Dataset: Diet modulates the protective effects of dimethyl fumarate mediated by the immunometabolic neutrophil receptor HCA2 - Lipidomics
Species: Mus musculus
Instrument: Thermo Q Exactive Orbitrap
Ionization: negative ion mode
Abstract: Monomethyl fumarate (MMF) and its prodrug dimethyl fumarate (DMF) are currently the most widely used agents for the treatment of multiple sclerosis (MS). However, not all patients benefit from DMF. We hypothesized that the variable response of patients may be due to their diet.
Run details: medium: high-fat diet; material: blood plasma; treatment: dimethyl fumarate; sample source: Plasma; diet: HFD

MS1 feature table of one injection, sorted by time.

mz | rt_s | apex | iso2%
892.6951 | 977 | 5.2e4 | -
1010.6783 | 977 | 5.2e4 | -
676.7995 | 977 | 3.8e4 | -
476.7774 | 977 | 3.4e4 | -
670.5755 | 977 | 3.2e4 | -
779.5847 | 977 | 3.1e4 | -
756.5951 | 979 | 4.4e5 | -
693.5499 | 979 | 9.4e4 | -
924.6760 | 979 | 9.2e4 | -
824.5823 | 979 | 8.6e4 | -
1056.7438 | 979 | 4.4e4 | -
892.5704 | 979 | 3.5e4 | -
1510.9420 | 981 | 5.6e4 | 40
734.8305 | 981 | 5.3e4 | -
588.8998 | 982 | 2.6e5 | -
520.9118 | 982 | 2.3e5 | -
656.8881 | 982 | 1.8e5 | -
724.8762 | 982 | 1.4e5 | -
602.9157 | 982 | 1.1e5 | -
534.9277 | 982 | 8.2e4 | -
670.9038 | 982 | 7.7e4 | -
990.6825 | 982 | 6.8e4 | -
578.8715 | 982 | 5.3e4 | -
806.8788 | 982 | 5.0e4 | -
714.8461 | 982 | 4.0e4 | -
564.9386 | 982 | 3.9e4 | -
537.9024 | 982 | 3.2e4 | -
922.6955 | 985 | 3.4e5 | 13
784.6270 | 985 | 2.1e5 | 19
820.6493 | 985 | 1.4e5 | 15
778.5802 | 985 | 4.6e4 | -
1058.6713 | 985 | 3.7e4 | -
942.5871 | 986 | 1.2e5 | -
1010.5753 | 986 | 8.3e4 | -
1078.5621 | 986 | 5.9e4 | -
1146.5504 | 986 | 5.1e4 | -
996.7483 | 986 | 5.1e4 | -
646.8587 | 986 | 4.6e4 | -
510.8830 | 986 | 4.6e4 | -
384.9362 | 986 | 4.0e4 | -
605.8903 | 986 | 3.9e4 | -
1214.5359 | 986 | 3.9e4 | -
852.6150 | 986 | 3.8e4 | -
732.5949 | 988 | 2.8e5 | -
874.5992 | 988 | 2.3e5 | -
847.6670 | 988 | 2.2e5 | -
1018.7463 | 988 | 1.3e5 | 52
682.6391 | 988 | 1.0e5 | -
800.5836 | 988 | 6.1e4 | -
728.6452 | 988 | 5.8e4 | -
972.7412 | 988 | 4.5e4 | -
1086.7319 | 988 | 3.6e4 | -
748.8467 | 988 | 3.5e4 | -
632.9270 | 988 | 3.2e4 | -
834.6421 | 990 | 6.1e5 | 17
902.6302 | 990 | 1.4e5 | -
598.8550 | 990 | 7.7e4 | -
970.6170 | 990 | 7.1e4 | -
1038.6049 | 990 | 5.7e4 | -
860.8518 | 990 | 5.5e4 | -
1055.7370 | 990 | 3.8e4 | -
816.8351 | 990 | 3.5e4 | -
1020.5300 | 990 | 3.4e4 | -
678.6424 | 990 | 3.2e4 | -
684.5938 | 992 | 7.1e5 | 11
791.5397 | 992 | 2.9e5 | -
736.6485 | 992 | 2.2e5 | -
781.5108 | 992 | 2.1e5 | -
885.7104 | 992 | 2.0e5 | -
808.5221 | 992 | 1.8e5 | 96
940.8003 | 992 | 1.3e5 | -
774.5293 | 992 | 1.2e5 | -
1163.7548 | 992 | 1.2e5 | 30
900.6703 | 992 | 1.0e5 | -
706.6380 | 992 | 9.9e4 | -
774.5607 | 992 | 8.9e4 | 64
812.5168 | 992 | 7.2e4 | -
666.8432 | 992 | 6.6e4 | -
728.5402 | 992 | 5.8e4 | -
874.8673 | 992 | 3.8e4 | -
1106.5945 | 992 | 3.8e4 | -
769.6494 | 992 | 3.8e4 | -
832.6659 | 992 | 3.8e4 | -
802.8199 | 992 | 3.4e4 | -
1185.7340 | 992 | 3.3e4 | -
1121.7682 | 992 | 3.3e4 | -
826.6804 | 995 | 3.5e5 | -
826.5976 | 995 | 3.1e5 | 13
847.6970 | 995 | 2.6e5 | 16
873.6862 | 995 | 1.8e5 | -
894.5858 | 995 | 1.6e5 | -
962.5738 | 995 | 1.2e5 | -
1030.5616 | 995 | 1.0e5 | -
940.6704 | 995 | 9.5e4 | -
1098.5477 | 995 | 6.5e4 | -
1166.5353 | 995 | 5.7e4 | -
612.8710 | 995 | 5.2e4 | -
1033.7485 | 995 | 4.0e4 | -
953.6992 | 995 | 3.8e4 | -
880.6104 | 995 | 3.8e4 | -
